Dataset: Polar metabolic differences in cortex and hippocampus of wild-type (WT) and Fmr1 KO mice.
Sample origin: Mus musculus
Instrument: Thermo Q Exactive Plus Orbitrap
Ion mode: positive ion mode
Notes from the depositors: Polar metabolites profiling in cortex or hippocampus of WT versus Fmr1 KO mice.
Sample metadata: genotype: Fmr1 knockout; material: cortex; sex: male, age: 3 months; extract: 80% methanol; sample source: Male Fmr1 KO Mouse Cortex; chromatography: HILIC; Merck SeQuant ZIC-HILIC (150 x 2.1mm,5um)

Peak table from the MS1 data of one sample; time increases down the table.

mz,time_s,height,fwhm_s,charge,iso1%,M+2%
120.091,392,6.5e4,14,-,-,-
126.055,394,3.2e5,32,-,-,-
158.045,395,4.5e5,20,-,-,-
786.164,395,2.2e5,35,1,42,-
197.053,395,1.6e5,17,-,-,-
778.282,395,1.4e5,13,-,-,-
778.032,395,9.1e4,10,-,-,-
235.080,395,8.8e4,19,-,-,-
348.070,395,7.1e4,9,-,-,-
778.157,397,2.7e5,12,-,-,-
162.050,397,1.6e5,12,-,-,-
128.954,397,1.6e5,46,-,-,-
829.900,397,1.5e5,7,3,80,-
710.786,397,1.2e5,22,-,-,-
118.091,397,1.2e5,13,-,-,-
156.077,397,9.4e4,29,-,-,-
171.090,397,7.8e4,13,-,-,-
175.071,398,5.9e5,19,-,-,-
257.074,398,3.8e5,16,-,-,-
260.053,398,2.8e5,17,-,-,-
273.048,398,1.7e5,14,-,-,-
175.023,398,1.3e5,10,-,-,-
217.118,398,1.2e5,23,-,-,-
745.245,398,1.0e5,10,-,-,-
188.054,398,1.0e5,10,-,-,-
681.721,400,2.9e5,12,-,-,-
127.050,400,2.4e5,19,-,-,-
789.412,400,1.9e5,20,-,-,-
240.109,400,1.7e5,22,-,-,-
830.166,400,1.5e5,12,-,-,-
227.114,400,1.1e5,25,-,-,-
681.950,401,4.4e5,6,-,-,-
652.520,401,2.6e5,4,-,-,-
116.065,401,2.3e5,25,-,-,-
215.139,401,2.2e5,29,-,-,-
829.966,401,1.7e5,12,-,-,-
153.041,401,9.1e4,17,-,-,-
291.070,402,5.8e5,6,-,-,-
714.376,402,4.4e5,12,-,-,-
682.131,402,2.8e5,10,-,-,-
749.894,402,2.6e5,20,-,-,-
789.572,402,2.2e5,20,-,-,-
750.194,402,2.0e5,13,-,-,-
744.727,402,9.6e4,10,-,-,-
681.903,404,5.7e5,6,-,-,-
652.256,404,5.5e5,7,-,-,-
652.344,404,5.5e5,45,1,29,-
652.387,404,5.1e5,23,-,-,-
90.092,404,4.8e5,20,-,-,-
749.993,404,3.9e5,14,-,-,-
750.044,404,2.9e5,20,-,-,-
600.278,404,2.4e5,9,-,-,-
600.198,404,2.3e5,10,-,-,-
285.095,404,9.3e4,7,-,-,-
307.084,405,5.1e5,23,-,-,-
681.767,405,4.0e5,17,-,-,-
781.913,405,2.9e5,9,-,-,-
153.054,405,2.0e5,23,-,-,-
714.137,405,1.9e5,17,-,-,-
651.639,405,1.7e5,19,-,-,-
749.793,405,1.5e5,9,-,-,-
652.604,407,1.8e5,10,-,-,-
189.073,408,5.0e5,22,-,-,-
189.123,408,4.9e5,22,-,-,-
625.288,408,3.8e5,29,-,-,-
750.144,408,2.4e5,17,-,-,-
652.082,408,1.9e5,17,-,-,-
116.062,408,1.8e5,10,-,-,-
116.074,410,5.3e5,19,-,-,-
714.471,410,4.4e5,17,-,-,-
714.185,410,3.3e5,32,3,98,-
135.030,410,2.9e5,19,-,-,-
682.177,410,2.0e5,20,-,-,-
328.063,410,1.9e5,23,-,-,-
160.035,410,1.5e5,13,-,-,-
343.147,410,9.4e4,19,-,-,-
652.430,411,5.5e5,14,-,-,-
750.093,411,3.4e5,25,-,-,-
714.566,411,2.7e5,22,-,-,-
940.983,411,1.7e5,16,-,-,-
681.858,413,5.7e5,24,-,-,-
681.812,413,5.1e5,29,-,-,-
714.424,413,3.7e5,23,-,-,-
625.078,413,3.3e5,7,-,-,-
744.631,413,2.3e5,16,-,-,-
882.284,413,2.1e5,9,-,-,-
902.888,413,1.9e5,19,-,-,-
941.083,413,1.8e5,13,-,-,-
681.040,413,1.2e5,22,-,-,-
129.139,414,2.6e5,68,-,-,-
789.360,414,2.6e5,25,-,-,-
174.039,414,1.2e5,19,-,-,-
625.205,415,4.7e5,19,-,-,-
625.246,415,4.0e5,23,-,-,-
902.843,415,4.0e5,9,-,-,-
652.474,415,3.9e5,30,-,-,-
749.843,415,2.9e5,22,-,-,-
116.079,415,1.5e5,14,-,-,-
810.130,415,1.5e5,23,-,-,-
118.123,415,1.4e5,23,-,-,-
116.083,417,2.9e5,10,-,-,-
943.699,417,2.8e5,12,-,-,-
116.058,417,2.1e5,19,-,-,-
116.078,417,1.4e5,13,-,-,-
290.160,417,1.3e5,20,-,-,-
116.111,417,1.2e5,12,-,-,-
902.800,418,3.7e5,13,-,-,-
902.757,418,2.7e5,10,-,-,-
943.563,418,2.3e5,12,-,-,-
626.995,418,1.7e5,20,-,-,-
247.165,420,2.2e5,20,-,-,-
830.617,420,1.5e5,14,-,-,-
219.097,420,1.2e5,20,-,-,-
833.548,420,1.1e5,13,-,-,-
95.050,421,3.8e5,17,-,-,-
625.331,421,2.9e5,17,-,-,-
162.089,421,2.3e5,6,-,-,-
279.101,421,1.9e5,32,-,-,-
369.213,421,1.7e5,26,-,-,-
225.131,423,2.9e5,35,-,-,-
112.112,423,2.6e5,79,-,-,-
130.050,423,1.3e5,19,-,-,-
226.045,424,5.1e5,14,-,-,-
118.065,424,3.4e5,22,-,-,-
243.095,424,2.7e5,19,-,-,-
749.890,424,2.5e5,7,-,-,-
121.065,424,1.4e5,14,-,-,-
115.050,424,1.2e5,6,-,-,-
134.081,425,5.2e5,23,-,-,-
714.325,425,5.0e5,20,-,-,-
682.086,425,4.8e5,16,-,-,-
100.076,427,5.3e5,19,-,-,-
162.094,427,3.3e5,13,-,-,-
212.212,427,1.9e5,120,-,-,-
144.065,428,4.5e5,20,-,-,-
682.040,428,3.8e5,9,-,-,-
128.071,428,2.3e5,27,-,-,-
201.123,428,2.1e5,9,-,-,-
239.149,428,1.1e5,19,-,-,-
386.132,430,3.6e5,17,-,-,-
146.123,430,3.6e5,16,-,-,-
246.145,430,2.8e5,13,-,-,-
407.110,430,2.0e5,9,-,-,-
902.668,431,3.7e5,12,-,-,-
128.954,431,1.7e5,32,-,-,-
167.154,431,1.4e5,88,-,-,-
714.230,433,4.8e5,19,-,-,-
146.111,433,3.1e5,10,-,-,-
714.373,433,2.8e5,26,-,-,-
625.247,433,2.5e5,16,-,-,-
213.063,433,1.8e5,14,-,-,-
799.019,434,2.7e5,9,-,-,-
244.129,434,1.8e5,23,-,-,-
151.097,434,1.3e5,49,-,-,-
118.089,434,1.2e5,7,-,-,-
232.042,434,1.1e5,14,-,-,-
865.226,436,5.2e5,13,-,-,-
596.077,436,3.4e5,25,-,-,-
943.924,436,2.1e5,12,-,-,-
274.187,436,1.5e5,24,-,-,-
173.092,437,5.8e5,24,-,-,-
865.142,437,5.5e5,13,-,-,-
162.136,437,4.6e5,23,-,-,-
749.940,437,3.8e5,16,-,-,-
123.041,437,2.9e5,88,-,-,-
82.014,437,1.5e5,79,-,-,-
596.216,437,1.5e5,13,-,-,-
943.745,438,3.6e5,20,-,-,-
902.844,438,3.4e5,25,-,-,-
865.017,438,3.3e5,4,-,-,-
144.102,438,3.0e5,19,-,-,-
162.181,438,2.8e5,10,-,-,-
233.063,438,2.4e5,20,-,-,-
203.139,440,2.9e5,29,-,-,-
944.064,440,2.5e5,7,-,-,-
247.165,440,1.9e5,13,-,-,-
159.149,440,1.6e5,127,-,-,-
228.232,440,1.5e5,28,-,-,-
147.022,440,1.3e5,12,-,-,-
112.076,441,3.8e5,22,-,-,-
943.654,441,3.8e5,29,-,-,-
865.186,441,3.3e5,25,-,-,-
149.027,441,1.6e5,14,-,-,-
172.116,441,1.2e5,27,-,-,-
830.618,443,4.0e5,16,-,-,-
943.883,443,3.7e5,14,-,-,-
681.950,443,2.2e5,16,-,-,-
200.184,443,1.3e5,48,-,-,-
830.417,444,3.7e5,12,-,-,-
798.633,444,3.3e5,9,-,-,-
988.637,444,2.7e5,10,-,-,-
865.354,444,2.7e5,16,-,-,-
943.972,444,2.5e5,13,-,-,-
830.698,444,2.0e5,17,-,-,-
116.107,444,1.0e5,25,-,-,-
279.119,446,1.9e5,20,-,-,-
902.538,446,1.7e5,15,-,-,-
744.584,446,1.1e5,22,-,-,-
112.095,446,8.9e4,10,-,-,-
830.578,447,2.6e5,17,-,-,-
